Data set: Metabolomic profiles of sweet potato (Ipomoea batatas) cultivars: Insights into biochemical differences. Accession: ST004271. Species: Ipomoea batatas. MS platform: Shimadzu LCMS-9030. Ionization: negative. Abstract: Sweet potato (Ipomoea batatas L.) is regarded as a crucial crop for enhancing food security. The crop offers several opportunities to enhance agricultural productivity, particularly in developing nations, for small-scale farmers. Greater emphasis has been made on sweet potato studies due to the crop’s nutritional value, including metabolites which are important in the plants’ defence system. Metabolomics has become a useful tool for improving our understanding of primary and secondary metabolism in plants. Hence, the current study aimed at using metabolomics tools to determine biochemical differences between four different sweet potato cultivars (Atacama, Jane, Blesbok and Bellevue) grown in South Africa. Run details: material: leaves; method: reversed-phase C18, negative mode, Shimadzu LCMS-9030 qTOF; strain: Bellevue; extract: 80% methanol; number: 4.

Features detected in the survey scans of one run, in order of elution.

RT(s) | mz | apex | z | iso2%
460 | 556.0748 | 1.5e3 | - | -
460 | 555.8015 | 1.1e3 | - | -
460 | 481.9815 | 8.9e2 | - | -
460 | 482.3819 | 2.2e3 | 2 | -
460 | 556.0935 | 1.3e3 | - | -
460 | 482.1572 | 1.2e3 | 3 | -
460 | 691.2607 | 1.1e3 | - | -
460 | 483.3646 | 1.0e3 | - | -
460 | 446.1773 | 1.9e3 | - | -
460 | 481.6376 | 1.8e3 | - | -
460 | 446.0632 | 1.0e3 | - | -
460 | 986.5089 | 9.4e2 | 1 | -
460 | 556.2308 | 1.5e3 | - | -
460 | 482.1135 | 1.2e3 | - | -
460 | 482.5655 | 8.8e2 | - | -
460 | 481.6260 | 8.1e2 | - | -
461 | 963.5244 | 3.2e3 | 1 | -
461 | 482.2224 | 9.1e2 | - | -
461 | 446.1603 | 8.2e2 | - | -
461 | 556.4091 | 2.2e3 | - | -
461 | 481.6527 | 1.6e3 | - | -
461 | 555.5385 | 1.1e3 | - | -
461 | 482.6462 | 8.7e2 | - | -
461 | 556.4640 | 8.2e2 | - | -
461 | 482.7770 | 1.7e3 | - | -
461 | 556.0506 | 1.4e3 | - | -
461 | 481.5011 | 1.8e3 | - | -
461 | 445.6762 | 1.2e3 | - | -
461 | 445.5111 | 1.1e3 | - | -
461 | 555.9908 | 8.6e2 | - | -
462 | 445.7426 | 1.5e3 | - | -
462 | 481.8889 | 1.3e3 | - | -
462 | 482.7224 | 1.0e3 | - | -
462 | 481.6632 | 8.1e2 | - | -
462 | 556.4466 | 1.2e3 | - | -
462 | 481.4628 | 9.3e2 | - | -
462 | 445.3634 | 2.5e3 | - | -
462 | 555.2082 | 1.8e3 | - | -
462 | 556.1736 | 8.2e2 | - | -
462 | 445.8166 | 1.8e3 | - | -
462 | 951.4992 | 1.5e3 | 1 | -
462 | 481.9497 | 1.4e3 | 1 | -
462 | 833.5203 | 1.4e3 | - | -
462 | 446.3536 | 2.5e3 | - | -
462 | 482.3814 | 2.4e3 | - | -
462 | 481.7568 | 1.2e3 | - | -
463 | 483.7290 | 9.5e2 | - | -
463 | 483.5177 | 8.7e2 | - | -
463 | 555.1596 | 3.4e3 | - | -
463 | 481.1522 | 1.2e3 | - | -
463 | 445.6130 | 1.0e3 | - | -
463 | 255.1763 | 9.8e2 | - | -
463 | 484.0100 | 9.6e2 | - | -
463 | 483.7834 | 1.5e3 | 3 | -
463 | 556.1228 | 9.2e2 | - | -
463 | 453.2826 | 1.6e3 | - | -
463 | 484.1778 | 1.4e3 | - | -
463 | 445.4613 | 1.4e3 | 2 | -
463 | 482.0342 | 1.0e3 | - | -
463 | 484.6127 | 1.0e3 | - | -
463 | 482.8301 | 8.7e2 | - | -
463 | 483.9589 | 8.1e2 | - | -
464 | 484.0435 | 1.4e3 | - | -
464 | 445.5916 | 1.1e3 | - | -
464 | 481.3623 | 1.1e3 | - | -
464 | 481.5460 | 1.0e3 | - | -
464 | 555.5162 | 9.7e2 | - | -
464 | 988.5239 | 9.5e2 | - | -
464 | 484.6934 | 9.0e2 | - | -
464 | 482.1884 | 8.6e2 | - | -
464 | 556.5367 | 8.4e2 | - | -
464 | 483.6504 | 1.2e3 | - | -
464 | 483.8937 | 1.1e3 | - | -
464 | 484.8468 | 9.7e2 | - | -
464 | 484.5834 | 8.3e2 | - | -
464 | 555.1750 | 3.2e3 | - | -
464 | 277.1616 | 1.3e3 | - | -
464 | 445.3377 | 1.2e3 | - | -
464 | 582.1178 | 1.2e3 | - | -
464 | 482.1397 | 1.0e3 | - | -
464 | 483.5450 | 8.9e2 | - | -
464 | 484.7443 | 8.6e2 | - | -
464 | 482.0618 | 8.3e2 | - | -
464 | 482.4001 | 2.6e3 | - | -
464 | 967.5536 | 2.2e3 | 1 | -
464 | 987.5215 | 2.0e3 | - | -
464 | 483.7545 | 1.7e3 | - | -
464 | 483.8092 | 1.4e3 | - | -
464 | 483.8571 | 1.2e3 | - | -
464 | 483.4764 | 9.4e2 | - | -
464 | 556.3878 | 8.2e2 | - | -
464 | 582.4314 | 1.9e3 | 1 | -
464 | 556.4275 | 1.3e3 | - | -
464 | 581.5355 | 1.2e3 | - | -
464 | 989.5359 | 1.2e3 | - | -
464 | 483.6818 | 1.0e3 | - | -
464 | 446.3416 | 9.3e2 | - | -
465 | 571.2905 | 3.2e3 | - | -
465 | 482.4149 | 1.6e3 | - | -
465 | 484.4176 | 2.4e3 | - | -
